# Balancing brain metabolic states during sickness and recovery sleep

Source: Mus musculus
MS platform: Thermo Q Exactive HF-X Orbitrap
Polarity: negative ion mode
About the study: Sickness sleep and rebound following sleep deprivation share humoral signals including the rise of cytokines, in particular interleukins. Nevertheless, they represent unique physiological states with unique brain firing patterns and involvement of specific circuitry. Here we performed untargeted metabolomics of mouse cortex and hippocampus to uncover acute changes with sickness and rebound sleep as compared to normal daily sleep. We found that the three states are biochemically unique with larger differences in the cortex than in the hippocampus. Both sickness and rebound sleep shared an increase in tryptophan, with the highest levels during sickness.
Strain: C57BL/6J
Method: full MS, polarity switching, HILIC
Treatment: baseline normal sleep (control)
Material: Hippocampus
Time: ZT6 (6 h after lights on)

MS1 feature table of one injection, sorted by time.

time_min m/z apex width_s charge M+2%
21.99 101.0243 5.9e5 10 - -
22.01 157.1232 4.6e6 80 - -
22.01 101.0607 4.4e6 32 - -
22.01 87.0451 3.7e6 9 - -
22.01 143.1076 3.6e6 33 - -
22.01 219.1753 3.4e6 17 - -
22.01 237.1243 2.2e6 17 - -
22.01 84.0090 1.3e6 42 - -
22.01 115.0399 9.4e5 98 - -
22.01 85.0295 7.7e5 14 - -
22.03 129.0919 2.6e6 161 - -
22.03 93.0013 8.2e5 8 - -
22.07 115.0763 4.6e6 8 - -
22.07 87.0450 3.4e6 9 - -
22.13 93.0344 4.1e6 11 - -
22.13 138.0195 3.4e6 15 - -
22.13 255.2328 2.9e6 6 - -
22.13 96.9695 1.9e6 6 - -
22.15 174.0406 2.8e6 27 - -
22.15 112.0515 1.7e6 31 - -
22.15 126.0307 8.6e5 47 - -
22.17 121.0294 4.2e6 5 - -
22.18 138.0195 3.6e6 22 - -
22.20 96.9695 2.0e6 40 - -
22.20 85.0294 7.6e5 14 - -
22.22 101.0607 4.5e6 15 - -
22.22 107.0362 8.6e5 5 - -
22.22 91.0301 7.1e5 5 - -
22.22 132.0566 6.3e5 5 - -
22.22 120.0566 4.4e5 5 - -
22.22 148.0515 4.0e5 5 - -
22.22 145.0519 3.6e5 5 - -
22.22 133.0518 3.5e5 5 - -
22.22 105.0457 3.2e5 6 - -
22.22 121.0518 3.1e5 5 - -
22.22 130.0409 3.1e5 5 - -
22.22 150.0671 3.1e5 5 - -
22.32 121.0294 3.9e6 5 - -
22.32 93.0345 3.6e6 7 - -
22.38 219.1753 3.6e6 42 - -
22.38 106.0409 3.5e6 14 1 -
22.38 132.0565 4.1e5 16 - -
22.39 101.0607 4.5e6 23 - -
22.39 93.0345 4.1e6 10 - -
22.39 143.1076 3.5e6 25 - -
22.39 129.0920 2.6e6 38 - -
22.39 166.9935 1.1e6 8 - -
22.41 84.0090 1.4e6 34 - -
22.45 255.2328 3.2e6 37 - -
22.45 171.1389 1.8e6 65 - -
22.45 166.9935 1.0e6 3 - -
22.47 73.0294 2.6e6 42 - -
22.47 89.0243 2.6e6 18 - -
22.47 85.0294 1.7e6 11 - -
22.47 152.0351 4.7e5 172 - -
22.47 133.0868 4.2e5 57 - -
22.51 166.9935 1.0e6 7 - -
22.53 128.0352 4.7e6 5 - -
22.55 93.0345 4.1e6 25 - -
22.55 138.0195 3.4e6 10 - -
22.62 85.0294 1.0e6 5 - -
22.64 112.0515 1.6e6 11 - -
22.66 143.1076 3.3e6 5 - -
22.68 84.0090 1.3e6 7 - -
22.70 166.9936 1.1e6 11 - -
22.70 91.0300 4.5e5 10 - -
22.74 121.0294 4.4e6 10 - -
22.74 174.0406 2.7e6 15 - -
22.81 106.0409 4.2e6 7 1 1
22.81 143.1076 3.5e6 8 - -
22.81 107.0362 6.4e5 7 - -
22.81 132.0565 4.3e5 10 - -
22.81 121.0518 3.3e5 7 - -
22.83 174.0406 2.9e6 8 - -
22.83 171.1389 2.0e6 23 - -
22.83 112.0515 1.7e6 8 - -
22.85 89.0243 3.1e6 35 - -
22.87 73.0294 2.4e6 23 - -
22.93 87.0450 3.7e6 10 - -
22.93 126.0307 7.5e5 8 1 -
22.95 101.0607 4.5e6 17 - -
22.95 121.0294 4.3e6 8 - -
22.95 93.0345 4.0e6 14 - -
22.95 143.1076 3.6e6 24 - -
22.95 174.0406 2.7e6 7 - -
22.95 129.0919 2.6e6 96 - -
22.95 96.9695 2.0e6 15 - -
22.95 166.9935 1.0e6 10 - -
22.95 112.9855 8.6e5 133 - -
23.02 109.0405 1.4e6 14 1 -
23.02 84.0090 1.2e6 18 - -
23.02 107.0362 1.0e6 5 - -
23.02 91.0300 7.4e5 5 - -
23.02 132.0565 7.0e5 5 - -
23.02 152.0351 5.1e5 155 - -
23.02 145.0518 5.1e5 5 - -
23.02 120.0565 4.8e5 5 - -
23.02 163.0622 4.7e5 5 - -
23.02 121.0518 4.5e5 5 - -
23.02 107.0443 4.4e5 5 - -
23.02 105.0457 3.7e5 5 - -
23.02 136.0514 3.7e5 14 - -
23.02 133.0518 3.7e5 5 - -
23.02 130.0408 3.6e5 3 - -
23.02 150.0671 3.2e5 5 - -
23.06 93.0345 4.1e6 10 - -
23.06 138.0195 3.7e6 69 - -
23.08 174.0406 2.7e6 16 - -
23.08 112.0515 1.5e6 23 - -
23.18 163.0624 3.1e5 7 - -
23.20 219.1752 3.5e6 17 - -
23.20 126.0307 7.9e5 17 - -
23.21 166.9935 1.1e6 15 - -
23.25 135.9449 7.8e5 66 - -
23.27 101.0606 4.4e6 21 - -
23.27 93.0345 4.2e6 8 - -
23.33 96.9695 2.0e6 26 - -
23.33 84.0090 1.3e6 9 - -
23.33 166.9935 1.1e6 5 - -
23.35 106.0409 4.3e6 9 - -
23.35 101.0243 6.8e5 128 - -
23.35 91.0300 4.5e5 21 - -
23.35 82.0410 4.2e5 11 - -
23.41 128.0352 4.4e6 15 - -
23.42 93.0344 4.3e6 17 - -
23.42 87.0450 3.7e6 21 - -
23.42 93.0012 8.9e5 93 - -
23.46 174.0406 2.6e6 13 - -
23.50 106.0409 4.8e6 8 - -
23.50 128.0351 4.4e6 16 - -
23.50 101.0607 4.2e6 19 - -
23.50 112.0515 1.5e6 18 - -
23.50 91.0300 5.9e5 6 - -
23.52 121.0293 4.5e6 11 - -
23.52 107.0362 1.7e6 5 - -
23.52 132.0565 1.0e6 5 - -
23.52 133.0868 8.4e5 26 - -
23.52 163.0622 7.4e5 5 - -
23.52 121.0517 6.9e5 5 - -
23.52 145.0518 6.0e5 5 - -
23.52 87.0087 5.2e5 23 - -
23.52 136.0514 4.9e5 6 - -
23.52 148.0514 4.8e5 5 - -
23.52 134.0358 4.7e5 6 - -
23.52 122.0358 4.5e5 5 - -
23.52 133.0517 4.5e5 5 - -
23.52 118.0409 4.2e5 5 - -
23.52 150.0671 3.8e5 5 - -
23.52 135.0674 3.3e5 6 - -
23.52 130.0408 3.1e5 5 - -
23.54 73.0294 4.5e6 10 - -
23.54 75.0450 7.6e5 9 - -
23.56 101.0606 4.2e6 5 - -
23.56 255.2328 3.3e6 57 - -
23.56 199.1702 1.5e6 37 - -
23.58 84.0090 1.3e6 23 - -
23.58 169.0981 7.8e5 129 - -
23.60 143.1075 3.8e6 66 - -
23.60 219.1752 3.6e6 40 - -
23.61 166.9935 1.1e6 19 - -
23.63 91.0300 3.3e5 11 - -
23.67 237.1243 2.3e6 168 - -
23.69 93.0344 4.2e6 11 - -
23.69 171.1389 2.0e6 34 - -
23.71 73.0294 3.0e6 5 - -
23.73 92.0216 3.5e5 459 - -
23.75 93.0345 4.2e6 15 - -
23.77 166.9935 1.3e6 9 1 -
23.80 128.0353 4.1e6 9 - -
23.82 106.0409 4.7e6 8 - -
23.82 84.0090 1.2e6 8 - -
23.84 128.0352 4.2e6 11 - -
23.84 174.0406 2.7e6 15 - -
23.84 112.0515 1.4e6 46 - -
23.86 121.0293 4.5e6 24 - -
23.90 83.0250 1.1e6 7 - -
23.90 91.0300 7.1e5 9 - -
23.90 111.0562 3.6e5 9 - -
23.92 107.0362 2.9e6 5 - -
23.92 109.0406 1.8e6 10 - -
23.92 132.0566 1.6e6 5 - -
23.92 121.0518 1.3e6 5 - -
23.92 163.0624 1.3e6 6 - -
23.92 145.0518 1.2e6 3 - -
23.92 136.0515 9.8e5 5 - -
23.92 148.0515 9.7e5 5 - -
23.92 126.0307 8.9e5 19 - -
23.92 82.0410 8.1e5 6 - -
23.92 122.0358 7.6e5 5 - -
23.92 134.0358 7.3e5 5 - -
23.92 133.0518 6.9e5 6 - -
23.92 131.0361 6.7e5 5 - -
23.92 120.0566 5.6e5 6 - -
23.92 124.0514 5.5e5 10 - -
23.92 171.0676 5.1e5 6 - -
23.92 147.0675 5.0e5 5 - -
23.92 150.0671 5.0e5 6 - -
23.92 110.0358 4.8e5 10 - -
23.92 159.0676 4.8e5 5 - -
23.92 175.0623 4.7e5 5 - -
23.92 108.0202 4.6e5 5 - -
23.92 177.0780 4.6e5 5 - -
23.92 157.0519 4.2e5 6 - -
23.92 149.0467 4.0e5 5 - -
23.92 118.0409 3.8e5 5 - -
23.92 173.0831 3.8e5 5 - -
23.92 105.0457 3.6e5 6 - -
23.92 130.0409 3.6e5 5 - -
23.92 186.0784 3.5e5 6 - -
23.92 138.0671 3.4e5 6 - -
23.92 162.0671 3.2e5 6 - -
23.92 134.0722 3.1e5 6 - -
23.94 73.0294 4.3e6 14 - -
23.94 84.0090 1.2e6 16 - -
23.94 166.9935 1.1e6 9 - -
23.94 75.0450 8.1e5 5 - -
23.96 87.0451 3.7e6 15 - -
23.96 96.9695 2.0e6 48 - -
23.96 199.1702 1.6e6 21 - -
23.96 87.0087 5.8e5 13 - -
23.96 123.0215 4.0e5 29 - -
24.00 126.0307 6.7e5 6 1 -
24.01 87.0450 3.6e6 9 - -
24.05 219.1752 3.4e6 7 - -
24.05 174.0406 2.5e6 7 - -
24.09 126.0307 6.7e5 6 - -
24.11 85.0294 2.7e6 18 - -
24.11 174.0406 2.5e6 5 - -
24.13 123.0215 3.9e5 10 - -
24.15 87.0451 3.7e6 31 - -
24.15 93.0012 8.5e5 10 - -
24.17 171.1389 2.1e6 15 - -
24.17 157.0868 3.3e5 469 - -
24.22 121.0293 4.4e6 27 - -
24.22 93.0345 4.1e6 39 - -
24.22 84.0090 1.2e6 33 - -
24.22 166.9935 1.1e6 29 - -
24.22 123.0215 3.9e5 10 - -
24.24 255.2328 3.5e6 55 - -
24.36 101.0606 4.4e6 19 - -
24.36 219.1752 3.6e6 33 - -
24.36 138.0195 3.5e6 30 - -
24.38 174.0406 2.6e6 30 - -
24.41 115.0764 4.6e6 8 - -
24.41 106.0409 4.0e6 11 1 -
24.45 128.0352 4.1e6 22 - -
24.45 85.0294 1.6e6 16 - -
24.47 126.0307 7.2e5 83 - -
24.49 121.0294 4.4e6 15 - -
24.49 143.1076 3.7e6 14 - -
24.49 102.0559 4.5e5 271 - -
24.49 91.0300 4.3e5 6 - -
24.51 171.1389 2.3e6 37 - -
24.51 151.0399 6.6e5 427 - -
24.53 101.0607 4.4e6 15 - -
24.53 138.0195 3.5e6 14 - -
24.53 73.0294 2.9e6 21 - -
24.53 166.9935 1.1e6 5 - -
24.55 112.0515 1.3e6 6 - -
24.62 123.0215 4.3e5 19 - -
24.64 135.9449 7.9e5 50 - -
24.70 106.0409 3.5e6 7 - -
24.70 163.0624 3.8e5 5 - -
24.70 121.0518 3.5e5 5 - -
24.72 128.0352 3.8e6 9 - -
24.72 96.9695 2.0e6 14 - -
24.74 101.0607 4.5e6 9 - -
24.74 93.0345 4.0e6 9 - -
24.74 143.1076 3.7e6 17 - -
24.74 138.0195 3.4e6 9 - -
24.74 129.0920 2.6e6 23 - -
24.74 85.0294 1.3e6 33 - -
24.74 84.0090 1.1e6 10 - -
24.76 121.0294 4.3e6 13 - -
24.79 101.0607 4.4e6 10 - -
24.79 255.2328 3.2e6 10 - -
24.79 76.9700 3.9e5 150 - -
24.81 106.0409 3.5e6 7 - -
24.81 112.9855 8.4e5 40 - -
24.89 128.0352 4.0e6 13 - -
24.95 128.0352 4.0e6 9 - -
24.95 174.0406 2.6e6 41 - -
24.95 96.9695 1.9e6 6 - -
24.97 87.0451 3.7e6 8 - -
24.97 106.0410 3.0e6 6 - -
24.99 93.0345 3.8e6 7 - -
25.00 101.0607 4.4e6 9 - -
25.02 255.2329 3.2e6 31 - -
25.08 106.0410 4.1e6 19 - -
25.08 109.0406 6.6e5 5 - -
25.08 91.0301 4.3e5 13 - -
25.12 121.0294 4.4e6 18 - -
25.14 143.1076 3.6e6 10 - -
25.14 78.9590 4.3e5 29 - -
25.16 87.0451 3.7e6 32 - -
25.18 166.9936 1.1e6 10 1 -
25.21 101.0607 4.6e6 8 - -
25.21 93.0345 3.9e6 33 - -
25.21 143.1076 3.6e6 14 - -
25.21 138.0195 3.6e6 25 - -
25.21 84.0090 1.3e6 38 - -
25.23 96.9695 1.9e6 25 - -
25.27 107.0362 1.6e6 5 - -
25.27 132.0565 8.4e5 5 - -
25.27 121.0518 7.4e5 5 - -
25.27 148.0515 4.8e5 5 - -
25.27 163.0623 4.7e5 7 - -
25.27 145.0518 4.3e5 5 - -
25.27 134.0358 3.6e5 7 - -
25.27 133.0518 3.2e5 7 - -
25.29 101.0607 4.4e6 16 - -
25.29 166.9935 1.0e6 10 - -
25.33 91.0300 5.3e5 7 - -
25.39 112.0515 1.2e6 5 - -
25.40 151.0399 6.3e5 27 - -
25.40 76.9700 3.7e5 22 - -
25.42 106.0410 4.7e6 10 - -
25.44 93.0345 3.7e6 7 - -
25.44 143.1076 3.4e6 10 - -
25.44 73.0294 2.9e6 48 - -
25.46 96.9695 1.9e6 9 - -
25.46 112.0515 1.2e6 5 - -
25.50 85.0294 1.3e6 18 - -
25.52 107.0362 4.7e6 5 - -
25.52 132.0566 2.7e6 5 - -
25.52 121.0518 1.9e6 5 - -
25.52 109.0406 1.6e6 11 - -
25.52 145.0519 1.5e6 5 - -
25.52 163.0624 1.2e6 5 - -
25.52 148.0515 1.2e6 5 - -
25.52 173.0830 9.6e5 6 - -
25.52 171.0669 9.5e5 5 - -
25.52 134.0358 9.4e5 5 - -
25.52 133.0518 9.3e5 5 - -
25.52 136.0515 9.3e5 5 - -
25.52 159.0676 8.2e5 8 - -
25.52 122.0358 7.5e5 5 - -
25.52 175.0624 7.4e5 6 - -
25.52 147.0675 7.3e5 5 - -
25.52 157.0519 7.3e5 8 - -
25.52 131.0362 7.1e5 5 - -
25.52 150.0671 6.4e5 5 - -
25.52 82.0410 6.2e5 10 - -
25.52 177.0781 6.1e5 5 - -
25.52 118.0410 5.9e5 5 - -
25.52 120.0566 5.3e5 5 - -
25.52 189.0780 4.8e5 7 - -
25.52 108.0202 4.7e5 5 - -
25.52 200.0940 4.6e5 10 - -
25.52 162.0672 4.4e5 5 - -
25.52 186.0784 4.3e5 8 - -
25.52 130.0409 4.1e5 5 - -
25.52 149.0467 4.0e5 6 - -
25.52 135.0675 4.0e5 5 - -
25.52 134.0722 3.7e5 5 - -
25.52 138.0671 3.5e5 5 - -
25.52 198.0784 3.5e5 8 - -
25.52 146.0722 3.5e5 5 - -
25.52 144.0566 3.4e5 6 - -
25.52 166.0618 3.1e5 8 - -
25.54 112.0515 1.2e6 11 - -
25.56 87.0451 3.5e6 8 - -
25.58 121.0294 4.1e6 8 - -
25.61 96.9695 1.8e6 9 - -
25.61 166.9935 1.1e6 35 1 -
25.61 107.0443 3.6e5 5 - -
25.63 101.0607 4.3e6 18 - -
25.63 93.0345 3.9e6 13 - -
25.65 123.0215 4.4e5 66 - -
25.78 112.0515 1.2e6 16 - -
25.80 115.0764 4.7e6 9 - -
25.80 107.0362 2.6e6 6 - -
25.80 132.0566 1.2e6 7 - -
25.80 121.0518 1.1e6 5 - -
25.80 148.0515 7.3e5 7 - -
25.80 145.0519 7.1e5 7 - -
25.80 163.0625 6.5e5 7 - -
25.80 136.0515 5.8e5 8 - -
25.80 134.0359 5.1e5 7 - -
25.80 122.0359 4.9e5 7 - -
25.80 175.0624 4.2e5 6 - -
25.80 159.0676 4.2e5 6 - -
25.80 150.0671 4.0e5 7 - -
25.80 147.0675 3.7e5 7 - -
25.80 173.0830 3.4e5 6 - -
25.80 171.0677 3.4e5 7 - -
25.80 131.0362 3.4e5 7 - -
25.80 177.0780 3.1e5 7 - -
25.82 106.0409 4.5e6 6 - -
25.82 101.0607 4.4e6 9 - -
25.84 174.0406 2.3e6 23 - -
25.94 93.0345 3.8e6 7 - -
25.94 87.0451 3.7e6 7 - -
